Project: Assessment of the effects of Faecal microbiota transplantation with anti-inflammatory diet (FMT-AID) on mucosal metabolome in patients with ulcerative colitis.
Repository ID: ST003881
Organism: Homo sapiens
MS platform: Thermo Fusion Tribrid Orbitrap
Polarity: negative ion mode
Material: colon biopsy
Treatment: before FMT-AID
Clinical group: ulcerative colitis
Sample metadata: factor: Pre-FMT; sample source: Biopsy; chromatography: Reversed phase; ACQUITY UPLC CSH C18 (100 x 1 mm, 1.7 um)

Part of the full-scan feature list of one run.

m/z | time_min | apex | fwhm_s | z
193.9519 | 8.69 | 6.1e3 | 16 | -
159.1026 | 8.72 | 9.6e4 | 9 | -
258.1712 | 8.72 | 8.7e4 | 7 | -
91.0551 | 8.72 | 2.7e4 | 73 | -
196.0108 | 8.72 | 1.9e4 | 105 | -
167.0713 | 8.72 | 7.3e3 | 46 | -
208.9216 | 8.72 | 6.6e3 | 32 | -
207.0662 | 8.75 | 1.2e4 | 21 | -
229.1446 | 8.75 | 1.2e4 | 34 | -
331.1302 | 8.75 | 1.1e4 | 25 | -
248.0177 | 8.75 | 1.1e4 | 78 | -
218.9723 | 8.75 | 1.0e4 | 68 | -
421.2000 | 8.75 | 8.3e3 | 7 | -
440.8891 | 8.78 | 3.0e4 | 220 | -
299.1039 | 8.78 | 1.9e4 | 7 | -
266.0180 | 8.78 | 1.6e4 | 105 | -
320.8865 | 8.78 | 1.4e4 | 53 | -
139.0399 | 8.78 | 7.6e3 | 37 | -
288.9367 | 8.78 | 6.6e3 | 12 | -
230.9970 | 8.81 | 6.5e4 | 78 | -
405.1922 | 8.81 | 5.4e4 | 7 | -
91.0128 | 8.81 | 4.4e4 | 27 | -
257.0491 | 8.81 | 2.5e4 | 94 | -
223.0961 | 8.81 | 2.1e4 | 11 | -
233.0573 | 8.81 | 2.0e4 | 82 | -
299.9193 | 8.81 | 1.6e4 | 73 | -
257.9191 | 8.81 | 1.0e4 | 53 | -
145.9416 | 8.81 | 1.0e4 | 94 | -
456.8617 | 8.81 | 8.2e3 | 25 | -
254.0726 | 8.81 | 7.9e3 | 20 | -
130.9603 | 8.81 | 7.1e3 | 21 | -
293.1608 | 8.84 | 7.6e4 | 9 | -
146.9385 | 8.84 | 4.5e4 | 103 | -
372.9016 | 8.84 | 3.7e4 | 234 | -
231.0516 | 8.84 | 3.2e4 | 109 | -
387.2391 | 8.84 | 2.7e4 | 9 | -
231.0276 | 8.84 | 2.6e4 | 75 | -
104.9537 | 8.84 | 2.3e4 | 100 | -
265.1084 | 8.84 | 2.2e4 | 12 | -
130.9286 | 8.84 | 1.4e4 | 32 | -
260.9023 | 8.84 | 1.4e4 | 80 | -
368.8898 | 8.84 | 1.4e4 | 57 | -
112.9876 | 8.84 | 1.2e4 | 37 | -
582.8811 | 8.84 | 1.1e4 | 52 | -
195.0299 | 8.84 | 1.0e4 | 62 | -
266.9193 | 8.84 | 9.4e3 | 46 | -
89.0258 | 8.84 | 8.4e3 | 16 | -
224.9993 | 8.84 | 7.9e3 | 30 | -
115.9340 | 8.84 | 7.6e3 | 18 | -
174.9606 | 8.84 | 7.6e3 | 34 | -
100.9445 | 8.84 | 7.0e3 | 21 | -
163.0247 | 8.84 | 6.8e3 | 16 | -
271.1090 | 8.87 | 4.0e4 | 7 | -
143.0712 | 8.87 | 1.7e4 | 128 | -
300.9023 | 8.87 | 1.5e4 | 62 | -
389.2547 | 8.87 | 1.0e4 | 7 | -
388.8740 | 8.87 | 8.3e3 | 39 | -
237.0770 | 8.87 | 8.1e3 | 12 | -
248.9804 | 8.90 | 1.0e5 | 12 | -
190.9284 | 8.90 | 1.0e5 | 103 | -
378.9186 | 8.90 | 9.7e4 | 84 | -
140.9859 | 8.90 | 7.4e4 | 164 | -
384.9356 | 8.90 | 4.7e4 | 55 | -
446.9060 | 8.90 | 4.6e4 | 55 | -
91.0130 | 8.90 | 3.9e4 | 7 | -
514.8934 | 8.90 | 2.6e4 | 48 | -
185.1183 | 8.90 | 2.1e4 | 11 | -
409.2238 | 8.90 | 1.6e4 | 14 | -
160.9766 | 8.90 | 1.5e4 | 192 | -
343.2128 | 8.90 | 1.2e4 | 21 | -
255.1240 | 8.90 | 1.1e4 | 43 | -
68.9955 | 8.90 | 1.1e4 | 133 | -
213.9638 | 8.90 | 1.1e4 | 98 | -
233.0672 | 8.90 | 1.0e4 | 23 | -
408.2163 | 8.90 | 9.9e3 | 27 | -
292.9869 | 8.90 | 8.4e3 | 28 | -
181.0870 | 8.90 | 7.7e3 | 46 | -
252.9036 | 8.90 | 7.3e3 | 43 | -
132.0123 | 8.90 | 6.9e3 | 21 | -
118.9924 | 8.90 | 6.5e3 | 14 | -
223.0977 | 8.93 | 7.3e4 | 9 | -
421.1871 | 8.93 | 4.5e4 | 7 | -
472.2377 | 8.93 | 4.0e4 | 9 | -
239.1290 | 8.93 | 2.7e4 | 11 | -
413.2183 | 8.93 | 2.7e4 | 20 | -
326.9035 | 8.93 | 2.3e4 | 57 | -
316.2131 | 8.93 | 2.0e4 | 21 | -
394.8910 | 8.93 | 1.8e4 | 52 | -
232.9148 | 8.93 | 1.7e4 | 98 | -
262.9119 | 8.93 | 1.7e4 | 85 | -
259.9338 | 8.93 | 1.2e4 | 75 | -
187.1340 | 8.93 | 1.2e4 | 12 | -
247.0647 | 8.93 | 1.1e4 | 37 | -
207.9676 | 8.93 | 8.8e3 | 98 | -
345.2284 | 8.93 | 7.7e3 | 9 | -
329.1906 | 8.96 | 8.8e4 | 7 | -
102.9566 | 8.96 | 6.6e4 | 297 | -
407.2078 | 8.96 | 5.3e4 | 7 | -
240.0515 | 8.96 | 3.2e4 | 14 | -
198.9316 | 8.96 | 3.0e4 | 89 | -
508.8765 | 8.96 | 2.1e4 | 52 | -
339.1815 | 8.96 | 1.9e4 | 7 | -
114.9897 | 8.96 | 1.4e4 | 354 | -
302.1975 | 8.96 | 1.4e4 | 12 | -
257.1396 | 8.96 | 1.2e4 | 57 | -
209.1183 | 8.96 | 9.0e3 | 14 | -
324.8825 | 8.96 | 8.0e3 | 73 | -
299.2594 | 8.96 | 7.4e3 | 39 | -
231.5533 | 8.96 | 7.0e3 | 18 | -
180.0666 | 8.96 | 6.2e3 | 14 | -
159.1026 | 8.99 | 9.0e4 | 9 | -
154.9904 | 8.99 | 4.3e4 | 7 | -
90.9940 | 8.99 | 3.9e4 | 12 | -
213.1133 | 8.99 | 2.3e4 | 18 | -
365.1972 | 8.99 | 2.2e4 | 11 | -
213.0153 | 8.99 | 2.0e4 | 50 | -
322.8869 | 8.99 | 1.9e4 | 114 | -
112.9990 | 8.99 | 1.6e4 | 23 | -
183.1026 | 8.99 | 1.3e4 | 75 | -
112.9882 | 8.99 | 1.1e4 | 16 | -
398.8868 | 8.99 | 1.0e4 | 43 | -
141.0920 | 8.99 | 1.0e4 | 7 | -
266.0532 | 8.99 | 1.0e4 | 20 | -
383.2078 | 8.99 | 9.7e3 | 28 | -
112.9722 | 8.99 | 9.7e3 | 64 | -
240.0807 | 8.99 | 9.4e3 | 114 | -
449.0550 | 8.99 | 8.9e3 | 39 | -
240.9289 | 8.99 | 8.8e3 | 37 | -
125.0243 | 8.99 | 8.4e3 | 16 | -
526.8492 | 8.99 | 8.0e3 | 44 | -
288.9367 | 8.99 | 7.5e3 | 12 | -
316.9480 | 9.02 | 9.9e4 | 60 | -
166.0509 | 9.02 | 3.9e4 | 14 | -
287.1502 | 9.02 | 3.0e4 | 11 | -
311.9346 | 9.02 | 1.2e4 | 46 | -
429.1954 | 9.02 | 1.1e4 | 36 | -
289.9345 | 9.02 | 8.7e3 | 16 | -
269.2125 | 9.02 | 8.3e3 | 44 | -
436.8774 | 9.02 | 8.3e3 | 36 | -
142.9289 | 9.02 | 7.9e3 | 39 | -
325.9066 | 9.02 | 7.7e3 | 14 | -
362.8754 | 9.02 | 7.6e3 | 20 | -
375.1573 | 9.02 | 7.6e3 | 9 | -
272.1869 | 9.05 | 9.8e4 | 7 | -
483.2350 | 9.05 | 7.2e4 | 11 | -
253.1083 | 9.05 | 5.2e4 | 11 | -
260.9165 | 9.05 | 4.7e4 | 85 | -
209.0820 | 9.05 | 3.4e4 | 7 | -
396.8912 | 9.05 | 2.3e4 | 57 | -
413.2547 | 9.05 | 2.0e4 | 20 | -
341.1144 | 9.05 | 1.7e4 | 9 | -
420.9068 | 9.05 | 8.4e3 | 37 | -
327.9213 | 9.05 | 7.7e3 | 60 | -
379.9221 | 9.05 | 7.4e3 | 43 | -
417.2132 | 9.08 | 2.3e4 | 7 | -
90.9946 | 9.08 | 2.1e4 | 12 | -
283.1552 | 9.08 | 2.0e4 | 16 | -
330.8994 | 9.08 | 1.5e4 | 57 | -
374.9067 | 9.08 | 1.1e4 | 43 | -
285.1708 | 9.08 | 1.1e4 | 16 | -
328.8897 | 9.08 | 1.1e4 | 48 | -
464.8787 | 9.08 | 9.2e3 | 52 | -
202.0722 | 9.08 | 8.8e3 | 27 | -
323.1688 | 9.08 | 6.9e3 | 9 | -
91.0130 | 9.11 | 4.1e4 | 23 | -
327.1352 | 9.11 | 3.1e4 | 7 | -
238.9318 | 9.11 | 2.3e4 | 59 | -
102.9333 | 9.11 | 2.1e4 | 112 | -
148.9389 | 9.11 | 1.2e4 | 126 | -
362.9412 | 9.11 | 7.8e3 | 25 | -
169.0869 | 9.14 | 1.0e5 | 16 | -
325.1660 | 9.14 | 6.5e4 | 12 | -
328.9039 | 9.14 | 3.8e4 | 53 | -
235.0977 | 9.14 | 2.6e4 | 9 | -
306.9193 | 9.14 | 1.9e4 | 64 | -
390.8745 | 9.14 | 1.6e4 | 59 | -
313.2023 | 9.14 | 1.5e4 | 7 | -
267.0876 | 9.14 | 1.5e4 | 11 | -
243.9470 | 9.14 | 1.4e4 | 311 | -
520.9105 | 9.14 | 1.3e4 | 36 | -
287.6119 | 9.14 | 1.3e4 | 75 | -
224.0565 | 9.14 | 1.3e4 | 7 | -
273.1710 | 9.14 | 8.2e3 | 11 | -
431.1713 | 9.17 | 6.5e4 | 5 | -
146.9232 | 9.17 | 5.6e4 | 176 | -
173.1183 | 9.17 | 5.6e4 | 11 | -
194.9243 | 9.17 | 5.0e4 | 130 | -
246.0750 | 9.17 | 2.9e4 | 98 | -
347.2440 | 9.17 | 2.8e4 | 9 | -
452.9230 | 9.17 | 2.5e4 | 57 | -
289.0695 | 9.17 | 2.0e4 | 7 | -
255.0728 | 9.17 | 1.6e4 | 11 | -
375.2755 | 9.17 | 1.3e4 | 78 | -
458.8618 | 9.17 | 1.2e4 | 55 | -
299.1654 | 9.17 | 1.1e4 | 9 | -
90.9954 | 9.17 | 8.9e3 | 18 | -
277.1447 | 9.17 | 8.2e3 | 11 | -
125.0971 | 9.17 | 7.6e3 | 11 | -
349.2022 | 9.20 | 8.4e4 | 12 | 1
237.1135 | 9.20 | 6.2e4 | 7 | -
